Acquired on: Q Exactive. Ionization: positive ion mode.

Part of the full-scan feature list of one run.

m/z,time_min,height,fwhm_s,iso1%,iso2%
630.189,7.41,2.1e5,13,-,-
356.121,7.41,9.2e4,12,-,-
129.092,7.41,8.2e4,15,-,-
343.233,7.41,8.0e4,15,-,-
366.148,7.41,7.6e4,10,-,-
191.111,7.41,7.3e4,16,-,-
118.065,7.41,7.2e4,12,-,-
184.060,7.41,7.2e4,18,-,-
412.108,7.41,6.6e4,19,-,-
541.179,7.41,6.3e4,22,-,-
526.121,7.41,5.6e4,31,-,-
647.201,7.41,5.6e4,7,-,-
231.124,7.41,4.5e4,40,-,-
578.151,7.41,4.1e4,15,-,-
147.044,7.43,3.9e5,13,-,-
606.147,7.43,3.2e5,13,28,-
423.092,7.43,3.1e5,42,-,-
119.049,7.43,3.1e5,13,-,-
638.174,7.43,2.3e5,13,35,-
173.081,7.43,2.2e5,16,-,-
587.195,7.43,1.5e5,10,-,-
229.154,7.43,1.4e5,16,-,-
347.097,7.43,1.3e5,19,-,-
588.136,7.43,9.2e4,12,-,-
142.096,7.43,8.7e4,13,-,-
615.174,7.43,7.3e4,10,-,-
223.108,7.43,6.9e4,13,-,-
560.141,7.43,6.0e4,9,-,-
413.108,7.43,4.7e4,21,-,-
703.573,7.43,3.9e4,12,-,-
616.173,7.46,3.7e5,13,20,-
275.087,7.46,2.6e5,19,-,-
144.096,7.46,1.9e5,15,-,-
469.036,7.46,1.4e5,49,-,-
429.044,7.46,1.3e5,34,-,-
577.167,7.46,1.3e5,15,-,-
453.173,7.46,1.2e5,13,-,-
598.163,7.46,1.1e5,10,-,-
122.081,7.46,1.1e5,25,-,-
150.076,7.46,1.1e5,25,-,-
233.135,7.46,1.0e5,13,-,-
273.038,7.46,8.6e4,25,-,-
623.173,7.46,7.8e4,15,-,-
183.078,7.46,6.6e4,13,-,-
450.170,7.46,6.4e4,9,-,-
228.232,7.46,4.8e4,36,-,-
131.082,7.46,4.4e4,18,-,-
127.076,7.48,5.1e5,13,-,-
156.075,7.48,4.1e5,12,-,-
463.029,7.48,1.2e5,36,-,-
182.073,7.48,1.0e5,13,-,-
499.067,7.48,7.7e4,21,-,-
230.066,7.48,7.4e4,25,-,-
633.200,7.48,7.3e4,15,-,-
383.137,7.48,6.7e4,22,-,-
250.987,7.48,6.7e4,54,-,-
182.092,7.48,5.7e4,10,-,-
260.196,7.48,5.4e4,9,-,-
91.054,7.48,5.1e4,13,-,-
731.105,7.48,4.6e4,12,-,-
399.146,7.51,3.8e5,21,-,-
115.039,7.51,3.5e5,19,-,-
366.096,7.51,2.2e5,13,-,-
171.077,7.51,2.0e5,13,-,-
786.162,7.51,2.0e5,13,25,-
265.103,7.51,1.4e5,18,-,-
197.045,7.51,1.2e5,24,-,-
194.113,7.51,1.0e5,12,-,-
322.132,7.51,7.5e4,24,-,-
153.066,7.51,7.3e4,28,-,-
419.059,7.51,5.7e4,16,-,-
301.031,7.51,5.5e4,29,-,-
207.124,7.51,5.3e4,58,-,-
279.093,7.51,4.4e4,36,-,-
223.100,7.51,4.2e4,45,-,-
389.118,7.53,3.5e5,19,23,-
451.136,7.53,1.8e5,15,-,-
367.049,7.53,1.1e5,24,-,-
380.144,7.53,1.1e5,24,-,-
289.072,7.53,9.2e4,27,-,-
480.115,7.53,4.8e4,25,-,-
450.140,7.53,4.4e4,16,-,-
201.051,7.53,4.4e4,12,-,-
517.097,7.56,7.0e4,19,-,-
309.137,7.56,5.8e4,25,-,-
199.071,7.56,4.9e4,7,-,-
209.044,7.56,4.3e4,10,-,-
233.113,7.56,4.1e4,18,-,-
382.134,7.58,4.7e5,21,-,-
220.095,7.58,2.0e5,21,-,-
148.097,7.58,1.5e5,16,-,-
280.136,7.58,8.3e4,30,-,-
263.064,7.58,5.4e4,15,-,-
147.092,7.58,4.9e4,49,-,-
72.044,7.58,4.6e4,15,-,-
159.113,7.58,3.9e4,23,-,-
732.552,7.58,3.9e4,10,-,-
227.055,7.61,1.4e5,22,-,-
377.088,7.61,1.0e5,45,-,-
160.097,7.61,7.8e4,82,-,-
